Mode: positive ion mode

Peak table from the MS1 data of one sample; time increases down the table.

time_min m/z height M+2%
17.68 540.530 1.2e2 -
17.68 595.486 1.1e2 -
17.68 544.463 1.1e2 -
17.68 512.500 9.1e1 -
17.68 394.333 8.2e1 -
17.68 567.557 7.2e1 -
17.68 772.611 6.3e1 -
17.69 478.416 1.4e2 -
17.69 648.631 1.3e2 -
17.69 705.536 1.0e2 -
17.69 462.385 1.0e2 -
17.69 397.345 1.0e2 -
17.69 688.654 8.9e1 -
17.69 719.544 7.9e1 -
17.69 760.215 7.8e1 -
17.69 444.334 6.3e1 -
17.70 632.588 1.5e2 -
17.70 613.513 1.5e2 -
17.70 640.546 1.5e2 -
17.70 544.454 1.4e2 -
17.70 452.395 1.4e2 -
17.70 530.436 1.3e2 -
17.70 703.552 1.3e2 -
17.70 494.438 1.3e2 -
17.70 697.578 1.0e2 -
17.70 462.378 1.0e2 -
17.70 732.586 9.2e1 -
17.70 470.445 7.2e1 -
17.70 760.578 6.5e1 -
17.70 427.386 6.2e1 -
17.70 929.754 4.7e1 -
17.71 559.470 1.6e2 -
17.71 670.577 1.6e2 -
17.71 429.314 1.3e2 -
17.71 504.427 1.3e2 -
17.71 611.519 1.3e2 -
17.71 424.361 1.2e2 -
17.71 728.606 1.2e2 -
17.71 664.658 1.2e2 -
17.71 687.583 1.0e2 -
17.71 663.637 9.3e1 -
17.71 739.603 6.5e1 -
17.71 761.594 5.9e1 -
17.72 534.476 1.6e2 -
17.72 421.344 1.5e2 -
17.72 584.478 1.3e2 -
17.72 438.378 1.3e2 -
17.72 605.554 1.2e2 -
17.72 471.357 1.2e2 -
17.72 273.164 1.2e2 -
17.72 711.608 1.0e2 -
17.72 696.603 8.7e1 -
17.72 649.636 7.7e1 -
17.72 434.355 6.0e1 -
17.72 432.344 5.4e1 -
17.72 398.347 5.0e1 -
17.72 574.503 1.6e2 -
17.72 536.498 1.6e2 -
17.72 366.316 1.4e2 -
17.72 669.563 1.1e2 -
17.72 687.559 1.0e2 -
17.72 502.417 1.0e2 -
17.72 746.571 8.6e1 -
17.72 420.332 7.8e1 -
17.72 717.558 7.5e1 -
17.72 367.308 5.5e1 -
17.72 611.188 5.3e1 -
17.73 512.413 1.6e2 -
17.73 656.555 1.5e2 -
17.73 662.635 1.4e2 -
17.73 712.609 1.3e2 -
17.73 598.505 1.3e2 -
17.73 639.536 1.3e2 -
17.73 423.348 1.2e2 -
17.73 646.612 1.2e2 -
17.73 466.411 1.2e2 -
17.73 516.427 1.1e2 -
17.73 540.441 1.1e2 -
17.73 625.514 1.0e2 -
17.73 313.231 8.6e1 -
17.73 747.574 7.2e1 -
17.73 498.485 6.9e1 -
17.73 458.347 4.8e1 -
17.74 396.329 1.5e2 -
17.74 612.526 1.5e2 -
17.74 657.544 1.1e2 -
17.74 702.536 1.1e2 -
17.74 425.366 1.1e2 -
17.74 610.616 1.1e2 -
17.74 539.427 1.0e2 -
17.74 649.516 8.9e1 -
17.74 660.634 8.5e1 -
17.74 380.322 8.5e1 -
17.74 460.365 7.7e1 -
17.74 660.501 7.2e1 -
17.74 442.413 5.4e1 -
17.74 1013.871 4.2e1 -
17.75 499.393 1.6e2 -
17.75 686.558 1.4e2 -
17.75 433.346 1.3e2 -
17.75 424.357 1.3e2 -
17.75 511.476 1.2e2 -
17.75 431.326 1.2e2 -
17.75 582.582 1.2e2 -
17.75 655.543 1.2e2 -
17.75 714.605 1.1e2 -
17.75 553.530 1.1e2 -
17.75 526.524 9.0e1 -
17.75 581.567 8.5e1 -
17.75 422.357 7.9e1 -
17.75 681.574 7.7e1 -
17.75 380.331 7.6e1 -
17.75 760.206 6.5e1 -
17.75 291.247 5.3e1 -
17.75 947.782 4.9e1 -
17.76 588.518 1.6e2 -
17.76 634.609 1.6e2 -
17.76 603.525 1.6e2 -
17.76 658.514 1.5e2 -
17.76 560.490 1.4e2 -
17.76 558.477 1.2e2 -
17.76 423.354 1.2e2 -
17.76 408.347 9.9e1 -
17.76 688.661 8.9e1 -
17.76 653.540 8.9e1 -
17.76 724.619 8.6e1 -
17.76 457.343 8.3e1 -
17.76 702.681 5.5e1 -
17.77 555.461 1.6e2 -
17.77 546.472 1.5e2 -
17.77 622.611 1.5e2 -
17.77 632.596 1.4e2 -
17.77 577.529 1.3e2 -
17.77 490.414 1.3e2 -
17.77 435.359 1.3e2 -
17.77 464.399 1.3e2 -
17.77 554.549 1.1e2 -
17.77 547.381 1.0e2 -
17.77 215.122 5.9e1 -
17.77 354.283 5.6e1 -
17.77 790.592 5.5e1 -
17.77 195.121 4.9e1 -
17.77 642.555 1.5e2 -
17.77 702.545 1.4e2 -
17.77 409.346 1.3e2 -
17.77 701.566 1.3e2 -
17.77 397.340 1.1e2 -
17.77 619.574 9.7e1 -
17.77 486.384 9.3e1 -
17.77 706.708 6.3e1 -
17.77 789.624 5.1e1 -
17.78 566.548 1.4e2 -
17.78 443.332 1.3e2 -
17.78 425.371 1.1e2 -
17.78 511.390 8.1e1 -
17.79 335.277 1.1e2 -
17.80 696.592 8.1e1 -
17.81 343.888 1.0e2 -
17.82 150.961 1.5e2 -
17.82 104.009 1.2e2 -
17.84 146.981 1.6e2 -
17.84 170.963 7.0e1 -
17.84 283.834 4.3e1 -
17.86 145.926 8.5e1 -
17.86 199.982 7.6e1 -
17.86 137.970 4.8e1 -
17.87 158.004 1.4e2 -
17.87 130.008 1.0e2 -
17.88 125.959 8.9e1 -
17.88 285.852 1.3e2 -
17.88 301.884 5.2e1 -
17.89 156.971 8.8e1 -
17.89 289.853 8.6e1 -
17.89 110.520 8.2e1 -
17.89 271.879 7.7e1 -
17.89 328.882 6.6e1 -
17.89 494.803 5.2e1 -
17.89 291.856 5.2e1 -
17.89 180.991 4.0e1 -
17.90 307.872 7.1e1 -
17.90 187.958 4.2e1 -
17.91 305.872 7.6e1 -
17.91 298.882 5.7e1 -
17.91 194.977 4.7e1 -
17.91 200.993 4.5e1 -
17.91 165.984 4.5e1 -
17.92 304.880 1.0e2 -
17.92 277.860 7.4e1 -
17.92 155.990 6.1e1 -
17.92 404.784 5.4e1 -
17.92 112.960 5.2e1 -
17.92 140.959 5.0e1 -
17.92 449.797 4.3e1 -
17.92 371.787 4.3e1 -
17.92 512.815 4.2e1 -
17.92 143.041 4.0e1 -
17.92 109.021 3.7e1 -
17.93 299.890 1.6e2 -
17.93 303.880 1.6e2 -
17.93 297.877 1.4e2 -
